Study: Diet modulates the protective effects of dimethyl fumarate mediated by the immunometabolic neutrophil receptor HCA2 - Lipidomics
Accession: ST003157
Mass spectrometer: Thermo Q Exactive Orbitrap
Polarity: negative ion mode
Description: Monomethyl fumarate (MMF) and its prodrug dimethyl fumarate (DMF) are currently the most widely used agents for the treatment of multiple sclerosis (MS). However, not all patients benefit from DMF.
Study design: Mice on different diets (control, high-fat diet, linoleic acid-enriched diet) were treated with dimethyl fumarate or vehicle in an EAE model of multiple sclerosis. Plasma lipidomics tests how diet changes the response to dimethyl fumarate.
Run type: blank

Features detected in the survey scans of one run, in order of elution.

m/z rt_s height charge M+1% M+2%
604.919 1535 2.2e4 - - -
1297.085 1535 2.0e4 - - -
855.835 1535 2.0e4 - - -
697.888 1536 5.0e4 - - -
889.830 1536 2.9e4 - - -
453.927 1536 2.3e4 - - -
1106.802 1536 2.1e4 - - -
687.760 1536 1.8e4 - - -
978.760 1537 2.8e4 - - -
393.172 1537 2.4e4 - - -
971.326 1537 1.9e4 - - -
707.430 1537 1.8e4 - - -
770.092 1537 1.8e4 - - -
1069.799 1539 2.5e4 - - -
1079.829 1540 4.3e4 - - -
991.810 1540 3.6e4 - - -
1044.835 1540 3.5e4 - - -
1001.813 1540 2.3e4 - - -
817.557 1540 2.1e4 - - -
1046.749 1540 2.1e4 - - -
800.370 1540 1.8e4 - - -
787.847 1541 3.3e4 - - -
1435.749 1541 2.0e4 - - -
1274.754 1541 1.9e4 - - -
826.856 1543 5.8e4 - - -
1055.785 1543 3.2e4 - - -
1337.759 1543 2.9e4 - - -
1540.720 1543 2.6e4 - - -
1362.178 1543 2.5e4 - - -
834.365 1543 2.5e4 - - -
944.661 1543 2.3e4 - - -
647.860 1543 2.2e4 - - -
965.825 1543 2.2e4 - - -
766.377 1543 2.2e4 - - -
966.740 1543 2.1e4 - - -
869.851 1543 2.1e4 - - -
929.844 1545 6.3e4 - - -
1098.865 1545 3.3e4 1 100 -
1270.768 1545 3.0e4 - - -
624.804 1545 2.8e4 - - -
